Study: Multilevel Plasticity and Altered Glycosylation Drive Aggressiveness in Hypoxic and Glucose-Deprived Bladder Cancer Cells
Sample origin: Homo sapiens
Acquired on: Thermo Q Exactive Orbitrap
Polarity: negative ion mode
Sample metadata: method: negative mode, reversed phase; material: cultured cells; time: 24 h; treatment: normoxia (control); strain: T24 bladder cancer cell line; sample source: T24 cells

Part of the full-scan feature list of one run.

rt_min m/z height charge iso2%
12.35 291.928 6.3e4 - -
12.35 230.140 6.2e4 - -
12.35 116.923 5.9e4 - -
12.35 146.918 4.9e4 - -
12.35 146.960 4.9e4 - -
12.35 229.970 4.8e4 - -
12.35 163.912 4.4e4 - -
12.37 329.271 6.2e5 1 -
12.37 368.243 5.7e5 1 -
12.37 567.538 4.0e5 1 -
12.37 379.253 3.7e5 1 -
12.37 144.923 2.9e5 - -
12.37 174.036 2.6e5 - -
12.37 127.915 2.5e5 - -
12.37 235.989 2.5e5 - -
12.37 459.328 2.2e5 1 -
12.37 138.970 2.1e5 - -
12.37 319.242 1.5e5 - -
12.37 254.066 1.3e5 - -
12.37 467.262 1.2e5 - -
12.37 589.520 1.2e5 - -
12.37 149.010 8.1e4 - -
12.37 383.191 7.6e4 - -
12.37 505.335 7.5e4 - -
12.37 152.986 7.5e4 - -
12.37 352.269 7.1e4 - -
12.37 161.058 6.7e4 - -
12.37 595.291 6.3e4 - -
12.37 194.856 6.0e4 - -
12.37 153.868 5.7e4 - -
12.37 150.042 5.1e4 - -
12.39 137.986 5.2e5 - -
12.39 127.947 7.4e4 - -
12.39 196.853 6.6e4 - -
12.39 201.017 6.6e4 - -
12.39 146.971 5.5e4 - -
12.39 861.553 5.1e4 - -
12.39 112.926 4.6e4 - -
12.39 182.997 4.6e4 - -
12.39 113.024 4.3e4 - -
12.39 116.932 4.2e4 - -
12.41 597.307 2.3e5 - -
12.41 391.360 2.0e5 - -
12.41 412.345 1.6e5 - -
12.41 429.335 1.4e5 - -
12.41 158.959 1.2e5 - -
12.41 402.316 6.9e4 - -
12.41 163.026 4.8e4 - -
12.41 299.198 4.7e4 - -
12.41 188.032 4.3e4 - -
12.44 166.993 9.6e4 - -
12.44 392.363 9.4e4 - -
12.50 394.258 1.4e5 - -
12.50 355.286 1.3e5 - -
12.50 294.983 5.2e4 - -
12.52 420.244 2.6e5 - -
12.52 127.926 1.1e5 - -
12.52 133.015 8.7e4 - -
12.52 134.890 5.1e4 - -
12.52 366.986 4.3e4 - -
12.52 221.013 4.0e4 - -
12.54 483.274 4.2e5 1 -
12.54 571.471 3.2e5 - -
12.54 572.482 1.4e5 - -
12.54 522.324 8.6e4 - -
12.57 599.503 4.8e5 1 -
12.57 544.452 7.1e4 - -
12.57 273.021 5.9e4 - -
12.57 153.005 5.4e4 - -
12.57 162.866 4.9e4 - -
12.57 554.481 4.9e4 - -
12.57 161.021 4.2e4 - -
12.59 381.233 4.5e5 1 -
12.59 582.512 7.8e4 - -
12.59 218.906 5.3e4 - -
12.59 888.571 4.8e4 - -
12.61 128.996 1.6e5 - -
12.61 222.006 7.9e4 - -
12.61 233.849 7.4e4 - -
12.63 493.691 7.7e4 - -
12.63 520.714 7.6e4 - -
12.63 238.834 6.6e4 - -
12.63 146.016 6.1e4 - -
12.63 156.991 6.0e4 - -
12.63 224.878 5.3e4 - -
12.63 426.969 4.7e4 - -
12.63 124.034 4.5e4 - -
12.65 321.211 5.8e5 1 -
12.65 258.835 4.2e5 - -
12.65 507.706 1.8e5 1 -
12.65 228.858 1.4e5 - -
12.65 171.900 1.4e5 - -
12.65 203.872 1.2e5 - -
12.65 478.206 1.1e5 - -
12.65 505.230 1.1e5 - -
12.65 619.291 9.9e4 - -
12.65 506.698 7.5e4 - -
12.65 598.310 7.4e4 - -
12.65 774.537 5.1e4 - -
12.68 446.260 4.4e5 1 -
12.68 176.881 4.3e5 - -
12.68 151.948 1.9e5 - -
12.68 490.712 1.6e5 - -
12.68 463.215 1.3e5 - -
12.68 230.875 7.3e4 - -
12.68 260.831 4.5e4 - -
12.70 201.877 6.9e5 - -
12.70 176.873 2.0e5 - -
12.70 143.896 1.1e5 - -
12.70 179.865 9.8e4 - -
12.72 247.883 8.0e4 - -
12.72 185.058 4.0e4 - -
12.74 347.227 1.2e5 - -
12.74 135.952 7.4e4 - -
12.74 257.838 7.3e4 - -
12.74 224.776 4.9e4 - -
12.74 134.035 4.2e4 - -
12.76 89.947 8.2e4 - -
12.76 326.767 7.9e4 - -
12.76 194.906 7.2e4 - -
12.76 116.933 7.0e4 - -
12.76 156.991 6.4e4 - -
12.76 312.789 6.3e4 - -
12.76 249.822 6.1e4 - -
12.76 280.817 5.3e4 - -
12.76 113.023 4.8e4 - -
12.76 175.865 4.7e4 - -
12.78 374.738 2.0e5 - -
12.78 390.712 9.1e4 - -
12.81 342.765 5.6e5 - -
12.81 288.811 4.4e5 - -
12.81 180.033 3.2e5 - -
12.81 425.259 2.5e5 1 -
12.81 278.821 2.3e5 - -
12.81 125.899 2.3e5 - -
12.81 504.728 2.3e5 1 -
12.81 312.098 1.7e5 - -
12.81 320.783 1.6e5 - -
12.81 358.739 1.3e5 - -
12.81 352.756 8.0e4 - -
12.81 493.220 7.6e4 - -
12.81 224.877 7.1e4 - -
12.81 199.915 6.5e4 - -
12.81 461.267 5.8e4 - -
12.81 217.849 5.8e4 - -
12.81 479.200 5.7e4 - -
12.81 428.249 5.5e4 - -
12.81 435.253 5.4e4 - -
12.81 145.908 5.0e4 - -
12.81 168.989 4.8e4 - -
12.83 335.297 4.4e5 1 -
12.83 139.937 3.6e5 - -
12.83 225.866 3.3e5 - -
12.83 208.854 1.7e5 - -
12.83 109.941 1.7e5 - -
12.83 508.208 1.0e5 - -
12.83 136.942 7.5e4 - -
12.83 111.936 7.2e4 - -
12.83 200.033 4.8e4 - -
12.83 151.014 4.3e4 - -
12.83 95.007 4.2e4 - -
12.85 111.946 3.4e5 - -
12.85 901.535 3.2e5 1 39
12.85 310.793 2.7e5 - -
12.85 133.944 2.3e5 - -
12.85 97.912 2.0e5 - -
12.85 224.022 1.8e5 - -
12.85 167.943 1.8e5 - -
12.85 95.951 1.8e5 - -
12.85 290.807 1.3e5 - -
12.85 138.940 1.2e5 - -
12.85 207.846 1.2e5 - -
12.85 240.826 1.1e5 - -
12.85 128.931 8.1e4 - -
12.85 491.214 8.0e4 - -
12.85 138.943 7.4e4 - -
12.85 156.018 6.9e4 - -
12.85 928.553 5.4e4 - -
12.85 194.856 4.9e4 - -
12.85 146.896 4.4e4 - -
12.85 221.013 4.1e4 - -
12.87 144.900 5.1e5 - -
12.87 81.952 4.7e5 - -
12.87 112.954 4.0e5 - -
12.87 146.905 2.5e5 - -
12.87 246.849 2.0e5 - -
12.87 80.964 1.9e5 - -
12.87 344.761 1.6e5 - -
12.87 406.710 1.2e5 - -
12.87 722.516 1.1e5 - -
12.87 460.766 1.0e5 - -
12.87 80.956 9.6e4 - -
12.87 95.942 8.2e4 - -
12.87 376.734 7.3e4 - -
12.87 216.854 6.1e4 - -
12.87 322.779 6.0e4 - -
12.87 148.026 5.4e4 - -
12.87 110.975 5.3e4 - -
12.87 200.955 5.2e4 - -
12.87 426.970 4.1e4 - -
12.89 156.991 7.0e4 - -
12.92 390.270 6.8e4 - -
12.92 470.697 5.2e4 - -
12.94 215.910 1.1e5 - -
12.94 143.855 1.1e5 - -
12.94 469.286 9.7e4 - -
12.94 79.937 7.2e4 - -
12.94 335.227 7.1e4 - -
12.94 307.156 5.7e4 - -
12.94 144.945 4.0e4 - -
12.96 143.907 1.3e5 - -
12.96 94.980 1.2e5 - -
12.96 147.892 1.2e5 - -
12.96 264.612 8.3e4 - -
12.96 224.878 7.7e4 - -
12.96 79.959 7.5e4 - -
12.96 101.001 6.6e4 - -
12.96 81.960 6.2e4 - -
12.96 377.238 5.6e4 - -
12.96 144.997 5.0e4 - -
12.98 491.720 6.5e5 2 -
12.98 473.284 3.5e5 1 -
12.98 280.598 3.1e5 - -
12.98 477.704 2.4e5 1 -
12.98 194.890 2.0e5 - -
12.98 143.896 1.3e5 - -
12.98 143.947 1.1e5 - -
12.98 133.015 8.4e4 - -
12.98 79.958 8.4e4 - -
12.98 224.956 5.2e4 - -
12.98 116.025 5.0e4 - -
12.98 346.873 4.8e4 - -
12.98 116.961 4.8e4 - -
12.98 145.051 4.6e4 - -
12.98 119.024 4.5e4 - -
13.00 297.281 8.1e4 - -
13.00 116.933 5.5e4 - -
13.00 208.098 5.1e4 - -
13.00 180.016 4.0e4 - -
13.03 143.922 1.4e5 - -
13.05 200.955 6.0e4 - -
13.05 749.535 5.3e4 - -
13.05 294.983 5.2e4 - -
13.07 144.997 5.0e4 - -
13.09 224.060 1.1e5 - -
13.09 146.971 4.5e4 - -
13.09 203.056 4.3e4 - -
13.09 723.521 4.2e4 - -
13.09 160.015 4.1e4 - -
13.11 208.984 5.9e4 - -
13.13 133.015 8.9e4 - -
13.13 144.985 5.9e4 - -
13.16 475.734 8.1e4 - -
13.16 229.998 5.1e4 - -
13.18 580.497 1.4e5 1 -
13.18 131.990 4.0e4 - -
13.20 597.487 5.8e5 1 9
13.20 108.019 2.6e5 - -
13.20 570.468 2.2e5 1 26
13.20 273.128 1.6e5 - -
13.20 96.019 1.3e5 - -
13.20 116.933 6.9e4 - -
13.20 365.238 6.9e4 - -
13.20 188.935 4.3e4 - -
13.20 186.026 4.0e4 - -
13.22 164.021 3.8e5 - -
13.22 188.032 5.9e4 - -
13.22 230.987 4.5e4 - -
13.25 325.090 4.0e4 - -
13.27 328.989 4.4e5 - -
13.27 128.996 1.5e5 - -
13.27 369.879 7.5e4 - -
13.27 134.936 4.0e4 - -
13.29 297.281 1.3e5 - -
13.29 133.015 9.0e4 - -
13.29 135.044 4.3e4 - -
13.31 599.323 2.0e5 1 -
13.31 163.026 4.8e4 - -
13.31 167.877 4.0e4 - -
13.33 135.031 4.2e5 - -
13.33 209.969 5.2e4 - -
13.33 145.038 4.4e4 - -
13.36 230.140 5.8e4 - -
13.36 144.997 4.6e4 - -
13.36 626.550 4.2e4 - -
13.38 509.329 6.6e4 - -
13.38 156.991 6.6e4 - -
13.38 150.030 5.6e4 - -
13.38 222.064 4.6e4 - -
13.38 351.186 4.1e4 - -
13.40 323.297 1.3e5 - -
13.40 172.002 6.1e4 - -
13.40 136.898 4.8e4 - -
13.42 522.324 4.4e5 1 -
13.42 505.334 1.4e5 1 -
13.42 144.110 4.1e4 - -
13.44 179.032 2.6e5 - -
13.44 495.305 8.0e4 - -
13.44 146.960 5.8e4 - -
13.44 107.919 4.9e4 - -
13.47 459.328 5.2e4 - -
13.47 212.979 5.0e4 - -
13.49 187.097 4.4e4 - -
13.51 448.275 1.8e5 1 -
13.51 133.015 9.5e4 - -
13.51 146.019 7.0e4 - -
13.51 185.058 4.5e4 - -
13.51 112.991 4.2e4 - -
13.51 182.982 4.2e4 - -
13.53 110.007 4.3e4 - -
13.53 134.035 4.1e4 - -
13.56 349.243 1.5e5 - -
13.58 144.986 6.1e4 - -
13.60 156.991 6.8e4 - -
13.60 144.981 6.3e4 - -
13.62 116.933 9.7e4 - -
13.64 144.997 4.9e4 - -
13.64 170.010 4.7e4 - -
13.67 183.004 5.4e4 - -
13.67 241.073 4.8e4 - -
13.71 248.081 2.0e5 - -
13.71 746.516 1.2e5 - -
13.71 182.985 8.5e4 - -
13.71 133.015 8.5e4 - -
13.71 745.507 6.8e4 - -
13.71 843.551 6.4e4 - -
13.71 117.055 4.8e4 - -
13.71 135.043 4.4e4 - -
13.73 146.974 6.8e4 - -
13.73 827.565 6.2e4 - -
13.73 774.539 4.6e4 - -
13.75 819.520 5.6e4 - -
13.75 848.588 5.2e4 - -
13.75 146.918 4.6e4 - -
13.78 116.933 9.0e4 - -
13.78 297.244 7.3e4 - -
13.78 146.960 5.6e4 - -
13.78 248.582 4.8e4 - -
13.80 492.222 5.8e4 - -
13.80 227.974 4.9e4 - -
13.80 131.071 4.8e4 - -
13.80 118.008 4.7e4 - -
13.80 118.021 4.5e4 - -
13.80 141.913 4.2e4 - -
13.82 826.564 9.3e4 - -
13.82 146.020 8.9e4 - -
13.82 112.991 5.5e4 - -
13.82 215.010 5.0e4 - -
13.84 511.306 1.7e5 1 -
13.84 112.954 1.2e5 - -
13.84 294.983 4.1e4 - -
13.87 194.906 4.5e4 - -
13.89 148.906 3.5e5 - -
13.91 112.978 5.2e4 - -
13.91 182.974 4.4e4 - -
13.91 348.871 4.1e4 - -
13.93 733.526 7.1e4 - -
13.93 716.526 6.4e4 - -
13.93 156.991 6.1e4 - -
13.93 313.080 4.6e4 - -
13.93 182.997 4.3e4 - -
13.93 128.035 4.2e4 - -
13.95 127.926 1.0e5 - -
13.95 133.015 8.9e4 - -
13.95 146.018 8.2e4 - -
13.95 110.975 4.5e4 - -
13.95 537.322 4.0e4 - -
13.98 212.093 5.3e4 - -
13.98 325.090 4.6e4 - -
14.04 146.959 6.5e4 - -
14.04 135.044 5.7e4 - -
14.07 118.926 2.0e5 - -
14.07 128.996 1.8e5 - -
14.07 699.501 1.1e5 1 -
14.07 199.014 7.0e4 - -
14.07 118.932 6.1e4 - -
14.07 230.140 5.1e4 - -
14.07 119.024 4.3e4 - -
14.09 124.991 6.5e5 - -
14.09 83.024 5.9e5 - -
14.09 95.975 1.3e5 - -
14.09 248.968 7.9e4 - -
14.09 136.941 5.3e4 - -
14.09 647.468 5.1e4 - -
14.09 200.033 4.9e4 - -
14.09 116.923 4.3e4 - -
14.11 133.015 9.0e4 - -
14.11 103.003 8.0e4 - -
14.11 852.580 6.9e4 - -
14.11 117.055 4.5e4 - -
14.13 135.953 4.3e4 - -
14.15 621.439 7.2e4 - -
14.15 869.563 6.8e4 - -
14.15 156.991 5.8e4 - -
14.15 180.016 4.9e4 - -
14.15 118.011 4.6e4 - -
14.18 857.522 4.0e5 1 -
14.18 423.280 5.0e4 - -
14.18 144.986 4.0e4 - -
14.20 464.288 5.6e4 - -
